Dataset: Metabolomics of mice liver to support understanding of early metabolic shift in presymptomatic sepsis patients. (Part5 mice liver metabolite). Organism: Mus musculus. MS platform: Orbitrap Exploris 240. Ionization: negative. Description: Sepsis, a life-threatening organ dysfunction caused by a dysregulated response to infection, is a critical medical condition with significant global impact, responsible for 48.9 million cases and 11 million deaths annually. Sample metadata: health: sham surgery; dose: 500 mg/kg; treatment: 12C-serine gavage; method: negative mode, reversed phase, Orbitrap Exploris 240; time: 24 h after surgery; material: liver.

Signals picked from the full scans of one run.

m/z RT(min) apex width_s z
121.923 11.89 4.6e4 76 -
610.810 11.91 4.6e4 91 -
115.921 11.94 3.6e5 3 -
99.926 11.94 3.5e5 3 -
134.895 11.94 2.6e5 3 -
98.939 11.94 2.6e5 3 -
200.859 11.94 2.5e5 5 -
212.911 11.94 1.8e5 3 -
163.897 11.94 1.7e5 14 -
102.932 11.94 1.3e5 2 -
183.856 11.94 1.3e5 5 -
121.904 11.94 1.2e5 3 -
83.931 11.94 9.8e4 5 -
511.793 11.94 9.2e4 11 -
171.947 11.94 6.9e4 31 -
86.947 11.94 6.7e4 7 -
212.921 11.94 6.3e4 64 -
259.872 11.94 4.5e4 3 -
530.868 11.95 6.1e4 15 -
209.923 11.96 8.5e4 98 -
175.962 11.96 7.6e4 11 -
515.824 11.98 3.2e5 3 -
500.785 11.98 2.2e5 3 -
338.874 11.98 1.9e5 3 -
219.951 11.98 1.8e5 24 -
498.785 11.98 1.7e5 3 -
350.858 11.98 1.1e5 3 -
597.790 11.98 1.0e5 5 -
496.790 11.98 7.5e4 7 -
201.867 11.98 6.3e4 14 -
342.825 11.98 6.2e4 6 -
673.742 11.98 5.4e4 207 -
550.799 11.98 4.7e4 29 -
244.884 11.98 4.6e4 22 -
155.897 12.01 4.6e4 10 -
372.901 12.01 4.5e4 92 -
98.939 12.04 2.9e5 3 -
99.926 12.04 2.8e5 3 -
200.859 12.04 1.8e5 3 -
145.923 12.04 1.7e5 3 -
102.933 12.04 1.4e5 25 -
500.784 12.04 1.1e5 3 -
142.929 12.04 7.5e4 3 -
174.926 12.04 7.2e4 6 -
356.130 12.04 5.3e4 5 -
519.778 12.07 4.8e4 22 -
259.872 12.11 4.6e4 9 -
223.901 12.12 1.3e5 34 -
515.824 12.14 2.5e5 3 -
338.874 12.14 1.5e5 3 -
527.808 12.14 1.1e5 4 -
102.934 12.14 8.8e4 16 -
561.865 12.14 7.7e4 5 -
350.858 12.14 7.0e4 5 -
235.827 12.14 5.4e4 5 -
219.951 12.17 1.1e5 10 -
598.854 12.18 4.8e4 80 -
754.740 12.26 4.6e4 84 -
199.887 12.27 4.7e4 11 -
616.768 12.28 4.5e4 6 -
191.932 12.30 4.7e4 32 -
210.867 12.33 4.9e4 44 -
309.857 12.35 4.5e4 26 -
102.933 12.36 8.8e4 9 -
557.871 12.36 4.9e4 33 -
393.894 12.37 5.1e4 15 -
478.777 12.38 5.4e4 122 -
573.789 12.38 5.0e4 138 -
219.951 12.40 1.3e5 16 -
456.132 12.40 5.1e4 7 -
200.859 12.43 1.2e5 3 -
183.856 12.43 9.6e4 3 -
464.164 12.43 8.3e4 7 -
312.837 12.43 5.8e4 2 -
454.135 12.43 5.5e4 7 -
474.193 12.44 6.9e4 11 -
285.853 12.44 4.6e4 109 -
146.884 12.44 4.6e4 93 -
86.947 12.44 4.6e4 3 -
353.849 12.47 6.0e4 17 -
102.934 12.50 8.1e4 8 -
451.808 12.59 4.8e4 101 -
142.929 12.60 4.8e4 25 -
102.934 12.61 7.9e4 9 -
165.844 12.63 5.8e4 88 -
223.902 12.68 1.2e5 12 -
462.878 12.71 7.5e4 9 -
256.868 12.71 4.5e4 76 -
223.901 12.78 1.2e5 6 -
463.891 12.79 4.7e4 9 -
289.895 12.80 4.5e4 126 -
87.925 12.83 5.2e4 107 -
102.934 12.84 8.3e4 15 -
263.866 12.84 5.0e4 18 -
304.915 12.84 4.8e4 10 -
308.864 12.84 4.8e4 11 -
260.917 12.86 5.5e4 80 -
89.941 12.87 4.8e4 66 -
222.950 12.89 1.3e5 272 -
349.867 12.89 4.7e4 49 -
